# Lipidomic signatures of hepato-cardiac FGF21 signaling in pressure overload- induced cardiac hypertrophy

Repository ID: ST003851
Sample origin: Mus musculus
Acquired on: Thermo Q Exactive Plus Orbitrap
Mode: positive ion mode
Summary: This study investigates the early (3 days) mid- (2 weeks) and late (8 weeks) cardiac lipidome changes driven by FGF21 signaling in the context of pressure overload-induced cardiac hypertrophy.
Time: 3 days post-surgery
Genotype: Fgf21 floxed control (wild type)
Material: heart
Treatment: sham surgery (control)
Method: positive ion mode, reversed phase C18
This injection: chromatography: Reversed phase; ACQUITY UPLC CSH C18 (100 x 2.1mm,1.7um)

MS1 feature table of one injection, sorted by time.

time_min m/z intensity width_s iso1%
6.53 208.269 1.1e5 4 -
6.53 205.103 1.0e5 8 -
6.53 180.138 1.0e5 17 -
6.53 424.362 9.3e4 15 -
6.53 181.122 7.3e4 9 -
6.53 226.158 7.0e4 11 -
6.55 854.563 1.6e6 11 48
6.55 224.128 1.1e6 11 -
6.55 171.185 9.0e5 7 -
6.55 195.122 2.0e5 10 -
6.55 690.544 2.0e5 15 -
6.55 870.540 1.6e5 8 -
6.55 332.206 8.9e4 12 -
6.55 355.283 8.2e4 12 -
6.55 300.144 7.5e4 10 -
6.57 752.520 3.1e5 11 56
6.57 732.599 2.7e5 6 -
6.57 419.314 1.5e5 20 -
6.57 346.310 1.4e5 19 -
6.57 211.132 1.2e5 7 -
6.57 169.086 1.2e5 15 -
6.57 222.112 1.2e5 15 -
6.57 179.106 9.9e4 14 -
6.58 660.495 3.4e5 9 -
6.58 672.497 1.9e5 10 -
6.58 937.663 1.9e5 8 -
6.58 158.154 1.5e5 19 -
6.58 785.577 1.4e5 5 -
6.58 735.572 1.2e5 6 -
6.58 230.247 8.8e4 13 -
6.58 297.242 8.0e4 8 -
6.58 270.315 7.9e4 12 -
6.60 923.648 4.4e5 12 72
6.60 846.562 3.0e5 10 -
6.60 482.404 1.4e5 15 -
6.60 318.190 9.0e4 9 -
6.60 156.138 7.8e4 15 -
6.60 452.394 7.7e4 13 -
6.62 651.534 1.6e6 20 47
6.62 890.638 8.8e5 14 60
6.62 793.592 6.4e5 25 -
6.62 774.544 4.3e5 6 -
6.62 816.554 3.1e5 10 79
6.62 890.615 1.9e5 8 -
6.62 195.122 1.7e5 5 -
6.62 222.148 1.2e5 8 -
6.62 290.159 8.3e4 13 -
6.62 747.542 7.9e4 8 -
6.63 169.170 1.1e6 16 -
6.63 659.491 9.6e5 10 66
6.63 858.523 6.4e5 9 65
6.63 439.996 6.0e5 9 74
6.63 894.548 1.8e5 9 56
6.63 751.571 1.4e5 6 -
6.63 660.996 1.3e5 8 -
6.63 895.615 1.2e5 5 -
6.63 661.528 1.1e5 7 -
6.63 290.268 9.9e4 12 -
6.63 714.506 7.2e4 6 -
6.66 171.185 1.2e6 13 -
6.66 589.518 2.1e5 14 -
6.66 212.212 1.9e5 32 -
6.66 702.507 1.8e5 7 -
6.66 1317.974 1.7e5 10 90
6.66 152.107 1.3e5 16 -
6.66 228.195 1.1e5 17 -
6.66 346.222 9.7e4 7 -
6.66 678.544 9.5e4 10 -
6.66 328.196 8.9e4 11 -
6.66 394.352 8.9e4 12 -
6.66 846.597 8.0e4 5 -
6.66 176.128 7.8e4 12 -
6.67 911.574 1.0e6 16 55
6.67 536.165 1.0e6 7 34
6.67 865.625 7.7e5 9 31
6.67 804.592 5.0e5 16 -
6.67 864.601 2.1e5 15 55
6.67 162.076 1.7e5 30 -
6.67 239.148 1.6e5 22 -
6.67 876.621 1.5e5 7 -
6.67 178.122 1.4e5 15 -
6.67 440.665 1.3e5 9 -
6.67 824.616 1.3e5 6 -
6.67 791.710 1.2e5 6 -
6.67 372.222 9.4e4 8 -
6.67 360.237 7.2e4 8 -
6.69 167.154 1.2e6 38 -
6.69 186.058 4.2e5 18 -
6.69 850.605 4.2e5 7 -
6.69 790.606 2.5e5 5 51
6.69 862.557 2.3e5 10 66
6.69 240.243 2.1e5 22 -
6.69 817.594 1.9e5 11 -
6.69 424.487 1.8e5 15 -
6.69 390.248 9.0e4 7 -
6.69 614.483 8.7e4 8 -
6.69 258.278 8.4e4 6 -
6.70 224.128 1.7e6 13 -
6.70 795.573 7.3e5 25 81
6.70 830.550 7.2e5 15 -
6.70 752.559 6.2e5 8 46
6.70 909.545 3.4e5 5 87
6.70 740.558 3.0e5 12 -
6.70 514.534 1.7e5 8 -
6.70 178.159 1.6e5 19 -
6.70 210.196 1.4e5 17 -
6.70 172.189 1.3e5 17 -
6.74 818.604 7.8e5 8 52
6.74 932.619 4.8e5 10 73
6.74 645.545 4.3e5 9 -
6.74 884.615 4.1e5 7 76
6.74 988.683 3.6e5 6 -
6.74 974.667 3.1e5 6 64
6.74 415.211 2.1e5 18 -
6.74 161.107 1.2e5 18 -
6.77 341.304 1.1e6 9 30
6.77 583.323 3.8e5 7 -
6.77 1496.065 3.5e5 11 102
6.77 361.273 3.1e5 14 -
6.77 872.680 2.7e5 10 -
6.81 623.476 1.1e6 15 59
6.81 786.502 7.1e5 14 -
6.81 778.538 4.6e5 16 -
6.81 781.847 3.9e5 9 -
6.81 851.607 3.3e5 15 65
6.81 763.827 2.7e5 7 -
6.81 899.647 2.5e5 9 -
6.81 371.315 2.2e5 40 -
6.84 865.642 1.4e6 11 -
6.84 840.620 1.2e6 12 66
6.84 193.366 1.1e6 7 -
6.84 195.767 7.3e5 9 -
6.84 913.578 6.8e5 9 -
6.84 193.364 6.6e5 7 -
6.84 193.489 6.3e5 7 -
6.84 193.494 5.6e5 7 -
6.84 840.573 4.8e5 9 -
6.84 195.764 4.4e5 10 -
6.84 841.576 4.3e5 7 -
6.84 191.256 4.0e5 7 -
6.84 193.491 4.0e5 7 -
6.84 193.487 3.8e5 7 -
6.84 658.540 3.1e5 55 -
6.84 279.158 3.0e5 52 -
6.84 879.656 2.6e5 11 -
6.84 191.253 2.5e5 7 -
6.84 826.605 2.2e5 11 -
6.84 193.615 2.1e5 7 -
6.84 226.120 1.7e5 9 -
6.86 836.525 9.0e5 11 -
6.86 804.551 8.1e5 17 53
6.86 798.540 4.3e5 9 -
6.86 193.617 2.7e5 5 -
6.87 866.623 7.8e5 9 62
6.87 787.505 4.3e5 13 -
6.87 850.558 3.9e5 15 -
6.89 818.565 4.8e5 15 -
6.89 1486.021 4.1e5 5 104
6.89 198.975 2.6e5 7 -
6.89 198.851 2.5e5 8 -
6.89 196.522 2.3e5 5 -
6.89 625.481 2.3e5 12 -
6.89 198.980 1.4e5 7 -
6.92 760.528 1.6e6 11 47
6.92 551.503 4.2e5 11 -
6.92 198.854 3.9e5 8 -
6.92 440.357 1.5e5 17 -
6.94 768.592 1.5e6 13 51
6.94 228.232 1.8e5 30 -
6.97 202.271 2.9e5 6 -
6.97 202.268 1.8e5 8 -
6.99 880.568 9.5e5 8 58
6.99 866.641 8.7e5 17 -
6.99 199.871 4.1e5 6 -
6.99 754.573 3.5e5 4 -
6.99 863.543 3.4e5 8 -
6.99 619.438 2.7e5 6 -
6.99 650.503 1.9e5 10 -
6.99 486.502 1.3e5 9 -
7.02 877.640 1.3e6 9 56
7.02 812.516 8.1e5 9 54
7.02 891.657 7.7e5 9 90
7.02 619.773 5.5e5 5 -
7.02 338.341 1.7e5 11 -
7.02 652.493 1.7e5 8 -
7.05 736.585 7.4e5 9 48
7.05 649.485 3.5e5 13 -
7.05 195.742 1.5e5 14 -
7.07 649.497 4.8e5 10 -
7.07 659.491 4.6e5 9 -
7.07 339.289 4.2e5 10 -
7.07 313.273 3.3e5 17 -
7.07 650.491 2.5e5 13 -
7.07 195.744 1.9e5 7 -
7.09 1463.149 2.7e5 8 -
7.09 729.524 2.7e5 19 -
7.12 193.577 5.1e5 8 -
7.12 445.367 2.6e5 15 -
7.12 193.828 1.5e5 4 -
7.14 189.766 1.0e6 8 -
7.14 193.580 9.1e5 8 -
7.14 185.076 6.0e5 9 -
7.14 757.881 5.0e5 5 -
7.14 193.701 4.7e5 8 -
7.14 189.763 4.1e5 10 -
7.14 659.995 3.7e5 7 -
7.14 759.251 3.7e5 8 -
7.14 193.709 3.6e5 8 -
7.14 680.524 3.4e5 8 -
7.14 226.120 2.9e5 10 -
7.14 706.539 2.6e5 18 -
7.14 193.698 2.3e5 9 -
7.14 197.768 1.9e5 4 -
7.14 197.766 1.7e5 5 -
7.15 832.566 8.0e5 6 56
7.15 758.804 2.8e5 11 -
7.15 757.573 2.4e5 7 -
7.15 193.706 2.1e5 11 -
7.15 193.830 2.0e5 6 -
7.15 346.310 1.8e5 4 -
7.16 837.609 6.6e5 14 -
7.16 774.543 3.9e5 12 -
7.16 840.563 3.6e5 13 -
7.16 567.910 3.1e5 14 56
7.16 796.523 3.0e5 9 -
7.16 828.654 3.0e5 9 -
7.16 721.557 2.7e5 11 -
7.16 518.385 1.8e5 6 -
7.18 169.086 1.3e5 71 -
7.20 690.507 4.8e5 10 -
7.20 817.623 3.7e5 13 -
7.22 429.372 1.4e6 9 -
7.22 430.380 1.3e6 9 34
7.22 698.512 5.2e5 10 38
7.22 1482.086 3.9e5 8 78
7.22 433.328 3.5e5 9 -
7.22 165.091 1.8e5 6 -
7.22 729.591 1.4e5 10 -
7.22 192.851 9.6e4 13 -
7.24 167.154 1.0e6 9 -
7.24 865.649 3.1e5 6 -
7.24 848.627 1.6e5 9 -
7.24 754.575 1.4e5 12 -
7.25 783.557 1.4e6 8 -
7.25 710.512 3.3e5 8 -
7.25 895.615 2.3e5 13 47
7.25 150.127 2.2e5 82 -
7.25 850.540 2.1e5 11 -
7.25 1475.149 2.0e5 7 106
7.25 660.489 9.9e4 7 -
7.25 168.102 8.1e4 65 -
7.28 850.558 1.8e6 13 53
7.28 169.170 8.6e5 13 -
7.28 937.662 3.7e5 15 57
7.28 884.614 2.5e5 10 -
7.28 929.155 1.9e5 18 -
7.28 812.524 1.8e5 13 -
7.28 468.389 1.0e5 64 -
7.31 867.564 5.6e5 12 46
7.31 824.577 4.9e5 7 51
7.31 951.678 2.7e5 16 58
7.31 619.773 2.4e5 25 -
7.31 192.852 1.4e5 10 -
7.31 875.646 1.3e5 9 -
7.31 872.539 9.0e4 9 -
7.31 858.578 8.4e4 15 -
7.31 153.091 8.0e4 7 -
7.31 362.216 7.4e4 23 -
7.33 599.503 4.9e5 11 46
7.33 730.575 4.5e5 13 55
7.33 1498.082 4.4e5 8 67
7.33 878.637 1.8e5 17 -
7.33 837.070 1.8e5 11 -
7.33 290.268 1.3e5 10 -
7.33 754.537 1.2e5 9 -
7.33 610.540 1.1e5 12 -
7.33 200.569 1.0e5 6 -
7.33 208.133 9.8e4 12 -
7.33 755.608 9.7e4 8 -
7.33 192.981 7.9e4 6 -
7.35 842.565 5.4e5 12 50
7.35 704.559 2.9e5 14 41
7.35 827.625 2.2e5 9 75
7.35 755.541 1.3e5 12 -
7.35 196.269 1.1e5 8 -
7.35 200.690 7.8e4 5 -
7.36 1480.034 6.6e5 7 87
7.36 762.600 2.6e5 8 55
7.36 841.639 1.6e5 5 -
7.36 778.576 1.4e5 13 -
7.36 785.298 1.0e5 7 -
7.36 369.428 8.0e4 25 -
7.36 282.278 7.7e4 25 -
7.37 788.543 1.8e6 10 51
7.37 690.543 5.3e5 11 38
7.37 843.641 3.4e5 17 -
7.37 762.503 3.3e5 8 46
7.37 909.630 1.9e5 15 -
7.37 484.384 1.7e5 68 -
7.37 879.641 1.2e5 12 -
7.37 355.283 7.6e4 11 -
7.37 256.263 7.4e4 62 -
7.39 749.616 3.3e5 8 66
7.39 852.609 1.6e5 11 -
7.39 737.530 1.2e5 6 -
7.39 558.384 1.2e5 19 103
7.39 464.830 1.0e5 10 -
7.39 180.102 1.0e5 6 -
7.39 744.609 9.4e4 5 -
7.39 183.078 7.8e4 24 -
7.39 162.127 7.4e4 19 -
7.39 235.169 7.2e4 16 -
7.40 152.107 1.3e5 34 -
7.40 542.565 8.6e4 26 -
7.42 842.636 6.5e5 14 -
7.42 214.227 1.3e5 66 -
7.42 802.605 9.8e4 13 -
7.42 167.106 9.4e4 13 -
7.42 929.656 8.2e4 14 -
7.43 860.615 1.2e6 12 -
7.43 804.551 4.1e5 11 43
7.43 780.591 3.0e5 17 51
7.43 828.549 1.5e5 15 -
7.43 532.889 1.5e5 10 -
7.43 195.122 1.4e5 21 -
7.43 210.196 1.3e5 34 -
7.43 707.542 1.3e5 17 -
7.43 838.073 9.8e4 9 -
7.43 988.754 9.4e4 8 -
7.43 425.490 7.6e4 17 -
7.43 328.196 7.6e4 14 -
7.45 167.154 1.2e6 20 -
7.45 790.522 8.9e5 9 -
7.45 619.438 2.6e5 22 42
7.45 862.622 2.1e5 12 -
7.45 789.526 1.9e5 16 -
7.45 620.107 1.8e5 21 60
7.45 1478.113 1.7e5 9 70
7.45 861.598 9.8e4 10 -
7.45 329.004 9.1e4 22 -
7.45 540.446 7.8e4 8 -
7.45 388.269 7.4e4 14 -
7.45 269.247 7.2e4 12 -
7.49 702.492 7.0e5 10 94
7.49 283.174 1.4e5 67 -
7.49 559.053 9.8e4 9 -
7.49 179.106 9.1e4 13 -
7.49 925.700 8.8e4 8 -
7.49 432.295 7.7e4 15 -
7.51 814.570 1.7e6 11 48
7.51 830.547 1.9e5 16 60
7.51 494.881 1.7e5 12 68
7.51 1403.974 1.3e5 10 139
7.51 185.983 1.3e5 69 -
7.51 909.668 1.1e5 8 62
7.51 769.593 1.0e5 12 -
7.51 198.271 7.4e4 5 -
7.51 694.496 7.3e4 12 -
7.53 730.541 1.7e6 8 54
7.53 816.552 1.0e6 8 58
7.53 468.663 2.7e5 9 117
7.53 700.528 2.4e5 8 47
7.53 867.659 1.9e5 9 60
7.53 1486.081 1.2e5 9 109
7.53 930.605 1.1e5 6 -
7.53 175.123 1.1e5 20 -
7.53 895.513 7.2e4 8 -
7.54 744.554 1.1e6 10 39
7.54 889.579 1.1e6 8 58
7.54 850.642 8.2e5 13 54
7.54 788.523 4.6e5 14 -
7.54 625.519 4.6e5 14 47
7.54 906.582 3.4e5 10 55
7.54 853.642 2.4e5 12 65
7.54 424.362 1.4e5 67 -
7.54 327.252 7.9e4 9 -
7.54 330.336 7.4e4 7 -
7.54 704.516 7.3e4 8 -
7.56 552.462 1.6e5 6 -
7.56 653.551 1.5e5 12 58
7.56 889.557 1.4e5 8 77
7.56 195.122 1.3e5 8 -
7.56 911.559 1.3e5 6 -
7.56 864.622 1.1e5 14 63
7.56 934.636 9.9e4 7 -
7.56 800.517 9.3e4 6 -
7.56 625.484 7.3e4 10 -
7.59 777.563 2.0e5 8 -
7.59 173.201 1.3e5 63 -
7.59 176.128 1.0e5 18 -
7.59 850.623 9.4e4 10 -
7.61 169.170 1.0e6 19 -
7.61 171.149 6.2e5 64 -
7.61 1482.050 4.2e5 9 106
7.61 836.588 2.4e5 10 -
7.61 399.250 1.6e5 38 -
7.61 799.594 1.0e5 14 -
7.61 856.580 1.0e5 8 -
7.61 445.367 1.0e5 17 -
7.62 736.528 2.3e5 14 -
